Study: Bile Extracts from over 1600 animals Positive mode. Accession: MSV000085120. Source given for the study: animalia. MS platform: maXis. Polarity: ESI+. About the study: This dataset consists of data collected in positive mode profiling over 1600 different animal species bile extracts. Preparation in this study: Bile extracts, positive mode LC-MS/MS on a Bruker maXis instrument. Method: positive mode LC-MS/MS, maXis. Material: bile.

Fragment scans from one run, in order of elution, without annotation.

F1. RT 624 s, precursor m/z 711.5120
strong (>30%): 643.526 644.527
medium (5-30%): 643.379 644.475 645.525
weak (<5%): 327.210 349.186 549.486 643.271 646.482 667.575 708.178 709.471 709.616

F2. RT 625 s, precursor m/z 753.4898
strong (>30%): 184.072 617.510 618.515
medium (5-30%): 104.106 134.998 146.980 319.226 547.464 569.426 617.408 619.510 686.649 687.562 687.662

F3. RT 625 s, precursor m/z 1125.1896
strong (>30%): 1123.192 1125.175
medium (5-30%): 184.082 216.926 226.953 239.088 240.099 294.940 301.050 784.426 784.492 854.660 1122.942 1123.007

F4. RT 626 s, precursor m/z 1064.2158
strong (>30%): 1064.212
medium (5-30%): 226.949 299.062 357.066
weak (<5%): 167.053 223.061 225.042 239.092 355.086 358.049 359.004 359.034 492.049 640.089

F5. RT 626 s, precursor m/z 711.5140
strong (>30%): 643.524 644.531
medium (5-30%): 237.076 345.253 643.399 645.494 645.533 709.171
weak (<5%): 327.231 328.225 341.202 643.343 644.380 708.560

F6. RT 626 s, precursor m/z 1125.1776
strong (>30%): 1123.184
medium (5-30%): 158.963 216.925 226.893 226.951 236.907 294.937 355.038 357.042 490.056 784.477 785.509 988.742 1122.924

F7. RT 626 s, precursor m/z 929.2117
strong (>30%): 929.203
medium (5-30%): 150.048 158.964 167.059 225.049 226.954 239.094 240.089 299.065 355.073 356.068 359.025 445.080 535.964

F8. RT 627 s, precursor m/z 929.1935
strong (>30%): 239.092 929.206
medium (5-30%): 135.005 158.966 167.054 226.949 241.090 299.062 355.064 356.073 359.033 361.010 373.047 926.717

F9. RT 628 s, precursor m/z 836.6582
strong (>30%): 836.659
medium (5-30%): 184.074 299.048
weak (<5%): 167.057 175.038 203.184 216.911 223.066 225.045 226.952 355.074 359.023 832.657 833.640

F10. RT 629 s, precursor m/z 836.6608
strong (>30%): 836.661
medium (5-30%): 184.074 355.066 834.647
weak (<5%): 174.012 175.954 176.068 216.921 223.065 226.954 299.056 301.059 484.321 776.517

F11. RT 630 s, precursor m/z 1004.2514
strong (>30%): 1004.243
medium (5-30%): 167.056 239.096 299.058 355.068 357.069 358.976 373.094 429.094 430.089 431.085 743.457 802.525 803.528

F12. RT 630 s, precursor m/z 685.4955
strong (>30%): 359.028 617.509 618.514
medium (5-30%): 167.057 225.039 239.092 299.058 319.223 341.020 355.063 360.028 361.024 429.086 617.413

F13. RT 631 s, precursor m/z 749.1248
strong (>30%): 749.124
medium (5-30%): 239.096 299.051 617.505
weak (<5%): 167.053 225.045 270.973 302.063 418.997 420.001 420.971 489.070 678.596 679.605

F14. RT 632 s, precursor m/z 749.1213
strong (>30%): 749.122
weak (<5%): 134.999 146.983 167.052 239.093 270.970 299.061 419.985 420.988 491.053 569.455 678.596 681.565 746.620

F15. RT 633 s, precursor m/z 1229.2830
strong (>30%): 1227.288 1229.283
medium (5-30%): 226.955 355.064 356.072 357.069 371.086 372.105 373.089 429.090
weak (<5%): 300.057 358.061 362.913 447.088

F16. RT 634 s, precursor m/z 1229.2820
strong (>30%): 1227.280 1229.287
medium (5-30%): 297.084 299.056 300.060 355.067 356.078 357.070 362.923 371.090 372.095 373.080 375.074 431.089

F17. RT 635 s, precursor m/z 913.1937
strong (>30%): 299.061 355.069 356.069 357.066 913.194
medium (5-30%): 223.061 285.009 300.059 301.062 359.023 360.023 361.023 371.095 373.096

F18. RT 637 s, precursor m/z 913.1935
strong (>30%): 355.067 913.198
medium (5-30%): 223.062 285.010 299.059 300.060 301.058 356.068 357.066 359.028 360.025 361.026 371.101 373.084

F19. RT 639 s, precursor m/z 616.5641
strong (>30%): 616.558
medium (5-30%): 614.598
weak (<5%): 226.952 336.264 348.322 388.348 477.966 584.528 584.560 598.548 613.523 613.594

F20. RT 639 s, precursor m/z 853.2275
strong (>30%): 355.066 356.070 671.503 784.486 853.223
medium (5-30%): 146.987 167.052 285.012 299.062 357.062 373.088 671.455 672.511 785.499

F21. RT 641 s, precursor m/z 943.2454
strong (>30%): 237.077 355.068 943.238
medium (5-30%): 223.059 226.953 238.080 239.082 285.009 299.057 356.067 357.065 359.027 361.020 371.095

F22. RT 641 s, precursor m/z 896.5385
strong (>30%): 146.981 645.479 646.481 769.474 828.543 829.550
medium (5-30%): 146.959 623.491 647.479 770.477 771.492 830.561 893.687 893.731

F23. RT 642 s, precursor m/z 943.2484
strong (>30%): 237.078 355.067 356.069 943.243
medium (5-30%): 238.080 285.005 299.059 301.059 357.065 359.023 360.031 373.076 429.089 431.088

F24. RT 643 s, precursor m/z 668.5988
strong (>30%): 311.292 312.296 668.589
medium (5-30%): 121.107 264.236 264.270 265.266 270.980 282.280 283.259 300.277 312.236 665.605 666.629

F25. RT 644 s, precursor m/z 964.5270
strong (>30%): 645.479 769.468 828.554 829.547
medium (5-30%): 146.981 223.061 226.955 299.062 355.044 646.489 770.462 770.502 771.473 830.564

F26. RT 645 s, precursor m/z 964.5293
strong (>30%): 146.981 645.484 769.477 770.480 828.548 829.560
medium (5-30%): 226.944 299.052 355.069 371.099 646.482 771.492 829.486 830.556

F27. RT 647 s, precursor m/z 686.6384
strong (>30%): 317.205 686.634
medium (5-30%): 149.044 225.036 285.013 299.065 317.136 318.211 319.207 359.022 684.558
weak (<5%): 654.606 655.610 684.623

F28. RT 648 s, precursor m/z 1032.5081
strong (>30%): 828.550 829.514 829.560
medium (5-30%): 146.978 216.907 226.950 645.484 646.502 769.471 770.480 771.453 829.396 830.546 896.557

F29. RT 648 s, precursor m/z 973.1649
strong (>30%): 226.953 355.070 973.161
medium (5-30%): 158.962 223.064 224.063 225.042 299.062 300.055 301.062 357.069 371.102 836.658 970.796

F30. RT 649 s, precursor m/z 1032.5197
strong (>30%): 828.554
medium (5-30%): 146.987 226.952 645.487 646.435 646.491 769.401 769.484 770.389 770.460 829.412 829.459 829.555 830.527
